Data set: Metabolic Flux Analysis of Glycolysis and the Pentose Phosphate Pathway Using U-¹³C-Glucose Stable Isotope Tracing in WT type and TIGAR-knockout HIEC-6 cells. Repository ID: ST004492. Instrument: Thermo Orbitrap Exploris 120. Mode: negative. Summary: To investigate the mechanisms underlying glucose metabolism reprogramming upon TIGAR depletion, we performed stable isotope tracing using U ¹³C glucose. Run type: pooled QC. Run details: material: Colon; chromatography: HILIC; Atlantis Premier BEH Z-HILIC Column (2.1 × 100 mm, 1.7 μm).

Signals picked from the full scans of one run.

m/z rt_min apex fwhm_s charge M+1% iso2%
104.0128 8.94 1.2e5 2 - - -
114.9493 8.95 6.8e4 4 - - -
92.0254 8.95 5.7e4 10 - - -
84.9906 8.96 1.8e5 16 - - -
76.9700 8.96 7.6e4 3 - - -
134.0472 8.97 1.5e5 2 - - -
116.9242 8.97 7.2e4 10 - - -
134.8887 8.97 4.4e4 11 - - -
141.9238 8.97 1.6e5 8 - - -
94.9806 8.97 1.5e5 6 - - -
143.1077 8.97 9.3e4 7 - - -
119.0170 8.98 1.1e5 18 - - -
118.9327 8.98 8.3e4 10 - - -
96.0091 8.98 5.1e4 5 - - -
138.9104 8.98 3.7e4 26 1 15 -
99.9258 8.99 1.9e5 5 - - -
85.0043 9.00 1.8e5 5 - - -
83.0251 9.00 8.1e4 4 - - -
119.9470 9.00 6.2e4 7 - - -
132.9002 9.01 2.5e5 47 - - -
94.9806 9.01 1.7e5 3 - - -
100.9460 9.01 5.4e4 2 - - -
144.0316 9.02 1.3e5 7 - - -
134.0109 9.02 8.0e4 5 - - -
123.0186 9.02 6.5e4 19 - - -
79.0176 9.02 6.3e4 5 - - -
96.0091 9.02 5.1e4 3 - - -
94.9250 9.02 4.5e4 3 - - -
118.0159 9.02 1.6e5 4 - - -
119.0170 9.02 1.2e5 3 - - -
112.0153 9.02 1.2e5 16 - - -
114.9493 9.02 7.3e4 5 - - -
98.0248 9.02 6.6e4 9 - - -
112.0517 9.03 2.1e5 23 - - -
98.9490 9.04 1.6e5 5 - - -
89.0244 9.04 1.1e5 13 - - -
119.9470 9.04 6.7e4 3 - - -
121.0156 9.05 2.1e5 7 - - -
85.0043 9.05 1.6e5 2 - - -
141.9238 9.05 1.5e5 2 - - -
143.1077 9.05 9.6e4 6 - - -
145.0268 9.05 1.8e5 32 - - -
85.0295 9.06 4.6e4 42 - - -
94.9806 9.07 1.7e5 2 - - -
80.0016 9.07 2.2e5 3 - - -
85.0043 9.07 1.9e5 3 - - -
112.9993 9.07 7.4e4 3 - - -
96.0091 9.07 5.9e4 3 1 6 -
144.0316 9.08 1.1e5 4 - - -
116.0718 9.10 5.1e4 23 - - -
98.9492 9.11 1.4e5 4 - - -
104.0129 9.11 1.2e5 10 - - -
120.0205 9.11 6.5e4 13 - - -
134.8884 9.11 3.8e4 10 - - -
96.0204 9.12 2.4e5 4 - - -
118.0159 9.12 1.7e5 5 - - -
141.9238 9.12 1.5e5 4 - - -
109.0156 9.12 1.4e5 13 - - -
99.9257 9.13 1.9e5 2 - - -
93.0233 9.13 1.9e4 2 - - -
118.9327 9.14 8.7e4 9 - - -
92.9280 9.14 7.4e4 15 - - -
134.0109 9.14 7.3e4 3 - - -
92.0254 9.14 6.3e4 16 1 9 -
85.0043 9.15 2.0e5 8 - - -
119.0170 9.15 1.2e5 6 - - -
119.9470 9.15 7.2e4 10 - - -
96.0091 9.15 5.7e4 4 - - -
98.0248 9.16 7.4e4 7 - - -
138.9104 9.16 3.9e4 19 - - -
141.9238 9.17 1.5e5 3 - - -
119.0236 9.17 1.1e5 11 - - -
83.0251 9.17 8.0e4 6 - - -
114.9493 9.17 7.0e4 3 - - -
87.0451 9.17 5.3e4 92 - - -
103.0176 9.17 3.0e4 27 - - -
122.0346 9.18 4.0e4 10 - - -
99.9258 9.19 1.9e5 3 - - -
146.9659 9.19 1.5e5 14 - - -
141.9237 9.20 1.4e5 2 - - -
120.0339 9.20 3.4e4 5 - - -
121.0156 9.21 2.1e5 5 - - -
118.0159 9.21 1.6e5 4 - - -
76.9700 9.21 9.9e4 18 - - -
94.9251 9.21 5.3e4 13 - - -
83.0250 9.22 7.6e4 3 - - -
84.9906 9.23 1.5e5 2 - - -
144.0316 9.23 1.2e5 8 - - -
96.0091 9.23 5.1e4 7 - - -
94.9806 9.23 1.9e5 10 - - -
82.9541 9.23 6.7e4 5 - - -
104.0128 9.24 1.2e5 2 - - -
122.0345 9.24 3.6e4 2 - - -
109.0156 9.25 1.2e5 4 - - -
120.0205 9.25 5.7e4 3 - - -
100.9461 9.25 5.6e4 25 - - -
99.9258 9.25 1.9e5 4 - - -
114.9493 9.25 7.6e4 5 - - -
83.0250 9.25 7.2e4 2 - - -
134.8885 9.25 3.6e4 13 - - -
89.0244 9.26 1.1e5 6 - - -
134.8893 9.26 3.9e4 4 - - -
94.9806 9.27 1.8e5 2 - - -
134.0475 9.27 1.6e5 5 - - -
146.9659 9.28 1.5e5 6 - - -
141.9238 9.28 1.5e5 6 - - -
119.0170 9.28 1.3e5 7 - - -
104.0128 9.28 1.2e5 4 1 7 -
100.9336 9.28 5.8e4 17 - - -
121.0156 9.28 2.1e5 4 - - -
98.9490 9.28 1.6e5 7 - - -
98.0248 9.28 6.1e4 3 - - -
96.0203 9.29 2.5e5 13 - - -
112.0153 9.29 1.1e5 7 - - -
120.0205 9.29 6.4e4 7 - - -
96.0091 9.30 4.7e4 2 - - -
118.0159 9.31 1.6e5 5 - - -
119.0170 9.31 1.3e5 8 - - -
109.0156 9.31 1.3e5 3 - - -
144.0315 9.31 1.1e5 3 - - -
134.0472 9.31 1.6e5 4 - - -
156.9210 9.31 1.2e5 65 - - -
83.0251 9.31 7.3e4 5 - - -
119.9470 9.31 6.8e4 5 - - -
122.0346 9.31 4.2e4 7 - - -
85.0043 9.32 1.6e5 3 - - -
116.9236 9.32 6.3e4 8 - - -
112.9856 9.33 1.5e5 2 1 3 -
112.9993 9.33 7.5e4 2 - - -
157.1234 9.33 6.0e4 65 - - -
85.9996 9.33 4.1e4 58 - - -
116.9411 9.33 2.4e4 2 - - -
96.0204 9.33 2.4e5 3 - - -
94.9806 9.33 1.9e5 10 - - -
128.0353 9.33 8.2e4 3 - - -
98.0248 9.33 7.1e4 9 - - -
116.9157 9.33 2.1e4 2 - - -
135.0428 9.34 2.1e5 3 - - -
137.8918 9.34 1.6e5 3 - - -
143.1079 9.34 8.9e4 4 - - -
116.9231 9.34 8.7e4 13 - - -
89.0244 9.35 1.0e5 6 - - -
85.0295 9.35 4.8e4 15 - - -
121.9440 9.35 2.7e4 52 - - -
83.0250 9.36 7.9e4 6 - - -
74.0247 9.36 4.2e4 32 - - -
118.0159 9.36 1.7e5 5 - - -
117.0206 9.36 1.6e5 3 - - -
92.0254 9.36 5.3e4 4 - - -
100.9260 9.36 2.5e4 42 - - -
85.0043 9.37 1.7e5 5 - - -
112.9993 9.37 7.4e4 3 - - -
109.0156 9.38 1.3e5 9 - - -
79.0176 9.38 6.7e4 6 - - -
117.9308 9.38 2.1e4 9 - - -
119.0237 9.38 1.1e5 6 - - -
134.8972 9.38 8.6e4 9 - - -
107.0237 9.38 5.8e4 13 - - -
134.9014 9.38 3.7e4 13 - - -
93.0221 9.38 2.0e4 6 - - -
137.8918 9.39 1.7e5 5 - - -
134.0472 9.39 1.6e5 6 - - -
112.0153 9.39 1.1e5 9 - - -
120.0205 9.39 6.2e4 2 - - -
112.9225 9.39 4.5e4 12 - - -
84.9906 9.40 1.7e5 6 - - -
119.9470 9.40 6.3e4 3 - - -
144.8663 9.40 2.8e4 38 - - -
80.0016 9.41 2.4e5 12 - - -
112.0517 9.41 2.1e5 15 - - -
99.9258 9.41 2.0e5 2 - - -
114.9493 9.41 8.3e4 5 - - -
118.0159 9.42 1.6e5 2 - - -
146.9659 9.42 1.5e5 9 - - -
143.1079 9.42 9.6e4 2 - - -
138.9104 9.42 3.4e4 6 - - -
142.9242 9.42 3.2e4 48 - - -
121.0156 9.43 2.0e5 6 - - -
145.0268 9.44 1.9e5 17 - - -
84.9906 9.44 1.6e5 3 - - -
143.1077 9.44 1.1e5 3 - - -
119.9470 9.44 7.3e4 5 - - -
135.0428 9.44 2.4e5 2 - - -
132.9004 9.44 2.3e5 2 - - -
141.9238 9.44 1.5e5 3 - - -
112.0154 9.44 1.1e5 2 - - -
96.0091 9.44 5.2e4 6 - - -
87.0451 9.44 5.1e4 6 - - -
156.9446 9.44 4.9e4 71 - - -
100.9461 9.44 4.0e4 3 - - -
131.0714 9.44 2.5e4 22 - - -
89.0244 9.46 1.0e5 3 - - -
88.0404 9.46 5.7e4 3 - - -
134.0472 9.46 1.6e5 4 - - -
119.0170 9.46 1.2e5 2 - - -
143.1079 9.46 9.3e4 3 - - -
128.0353 9.46 9.0e4 3 - - -
98.0248 9.46 7.1e4 3 1 7 -
95.0251 9.46 2.7e4 41 - - -
116.9242 9.47 7.0e4 3 - - -
115.9208 9.47 4.0e4 3 - - -
94.9806 9.48 1.8e5 4 - - -
137.8918 9.48 1.6e5 3 - - -
92.0128 9.48 7.9e4 2 - - -
116.9236 9.48 7.4e4 6 - - -
120.0205 9.48 6.5e4 8 1 7 -
94.9251 9.48 5.5e4 3 - - -
134.8886 9.48 3.3e4 10 - - -
123.9020 9.48 3.2e4 117 - - -
96.0203 9.49 2.5e5 2 - - -
85.0043 9.49 2.1e5 5 - - -
146.9659 9.49 1.5e5 2 - - -
83.0251 9.49 8.0e4 4 - - -
84.9906 9.50 2.0e5 6 - - -
90.0097 9.50 6.0e4 8 - - -
107.0125 9.50 3.6e4 8 - - -
144.0315 9.51 1.4e5 18 - - -
104.0128 9.51 1.4e5 12 - - -
119.0237 9.51 1.4e5 7 - - -
92.0128 9.51 9.2e4 8 - - -
108.0316 9.51 9.1e4 8 - - -
112.9993 9.51 8.1e4 5 - - -
122.0346 9.51 4.2e4 33 - - -
119.0363 9.51 4.0e4 9 - - -
108.0315 9.54 5.0e4 4 - - -
96.0202 9.56 1.7e5 4 - - -
80.0015 9.56 1.5e5 2 - - -
104.0127 9.56 8.3e4 3 - - -
120.0346 9.57 2.4e4 1 - - -
112.0154 9.58 5.6e4 2 - - -
123.0186 9.61 4.0e4 1 - - -
96.0203 9.61 1.6e5 1 - - -
80.0015 9.61 1.4e5 2 - - -
145.0267 9.61 1.1e5 2 - - -
119.0237 9.61 7.2e4 3 - - -
112.9993 9.61 4.7e4 6 - - -
119.0363 9.61 2.2e4 10 - - -
108.0315 9.63 5.2e4 5 - - -
123.0186 9.63 4.2e4 3 - - -
107.0125 9.63 2.0e4 7 - - -
80.0016 9.64 1.4e5 2 - - -
109.0155 9.64 8.1e4 3 - - -
144.0315 9.64 7.7e4 2 - - -
79.0176 9.64 4.0e4 6 - - -
120.0206 9.64 4.0e4 4 - - -
90.0097 9.64 2.9e4 5 - - -
120.0349 9.64 2.1e4 2 - - -
96.0203 9.65 1.6e5 3 - - -
104.0128 9.65 8.1e4 7 - - -
121.0349 9.65 5.5e4 6 - - -
107.0237 9.65 4.0e4 11 - - -
82.0284 9.65 3.4e4 3 - - -
119.0237 9.66 8.2e4 3 - - -
106.0284 9.66 3.1e4 3 - - -
121.0286 9.67 2.5e4 2 - - -
84.9907 9.67 1.1e5 3 - - -
109.0156 9.68 8.3e4 2 - - -
119.0237 9.70 7.2e4 3 1 17 -
92.0130 9.70 5.0e4 2 - - -
90.0097 9.70 3.3e4 7 - - -
121.0286 9.70 2.4e4 3 - - -
80.0016 9.71 1.4e5 3 - - -
109.0156 9.71 8.1e4 3 - - -
112.9993 9.71 4.4e4 4 - - -
84.9906 9.73 1.2e5 11 - - -
145.0268 9.73 1.1e5 6 - - -
106.0285 9.73 2.8e4 2 - - -
121.0156 9.74 1.4e5 2 - - -
80.0016 9.74 1.4e5 2 - - -
104.0128 9.74 7.7e4 5 - - -
121.0349 9.74 5.9e4 5 - - -
79.0176 9.74 3.8e4 2 - - -
107.0237 9.74 3.6e4 5 - - -
121.0286 9.75 2.6e4 3 - - -
96.0203 9.76 1.6e5 1 - - -
119.0237 9.76 7.4e4 3 1 13 3
106.0285 9.76 3.2e4 9 - - -
82.0284 9.76 3.1e4 3 - - -
92.0253 9.76 2.5e4 2 - - -
121.0349 9.76 5.4e4 3 - - -
112.9992 9.76 4.3e4 1 - - -
79.0176 9.76 3.8e4 5 - - -
108.0315 9.77 5.0e4 6 - - -
109.0156 9.78 8.2e4 2 - - -
96.0203 9.80 1.6e5 2 - - -
112.9993 9.80 4.5e4 3 - - -
82.0284 9.80 3.1e4 3 - - -
121.0285 9.80 2.2e4 1 - - -
104.0128 9.80 7.8e4 2 - - -
144.0315 9.80 7.5e4 11 - - -
94.0240 9.80 2.3e4 4 - - -
90.0098 9.81 2.6e4 2 - - -
92.0254 9.82 2.4e4 5 - - -
119.0363 9.82 2.2e4 5 - - -
96.0203 9.82 1.5e5 3 - - -
121.0349 9.83 5.2e4 2 - - -
92.0128 9.84 5.1e4 7 - - -
108.0315 9.84 4.7e4 7 - - -
123.0186 9.84 4.3e4 13 - - -
82.0284 9.84 3.0e4 5 - - -
90.0097 9.84 2.8e4 3 - - -
80.0016 9.85 1.4e5 12 - - -
107.0237 9.85 3.8e4 9 - - -
112.9993 9.85 4.5e4 6 - - -
144.0315 9.86 7.1e4 2 - - -
107.0125 9.86 2.0e4 11 - - -
92.0254 9.88 2.3e4 2 - - -
112.0152 9.89 6.9e4 3 - - -
123.0186 9.89 3.9e4 1 - - -
121.0286 9.89 2.4e4 3 - - -
79.0177 9.90 3.3e4 2 - - -
94.0240 9.90 2.2e4 6 - - -
96.0203 9.90 1.5e5 7 - - -
84.9906 9.90 1.2e5 5 - - -
109.0156 9.90 7.8e4 2 - - -
123.0186 9.91 4.2e4 3 - - -
90.0097 9.91 2.7e4 6 - - -
104.0128 9.92 7.8e4 7 - - -
79.0176 9.92 4.0e4 4 - - -
144.0316 9.93 7.3e4 6 - - -
119.0237 9.93 7.3e4 8 - - -
82.0285 9.93 3.3e4 5 - - -
106.0285 9.93 2.9e4 4 - - -
109.0156 9.94 8.0e4 4 - - -
107.0237 9.94 3.7e4 3 - - -
104.0128 9.95 8.1e4 2 - - -
112.9993 9.95 4.2e4 2 - - -
92.0254 9.95 2.5e4 4 - - -
121.0286 9.95 2.4e4 2 - - -
120.0340 9.95 2.2e4 1 - - -
121.0349 9.97 5.4e4 2 - - -
79.0176 9.98 3.5e4 2 - - -
84.9906 9.99 1.2e5 1 - - -
92.0254 9.99 2.4e4 2 - - -
92.0128 9.99 5.0e4 2 - - -
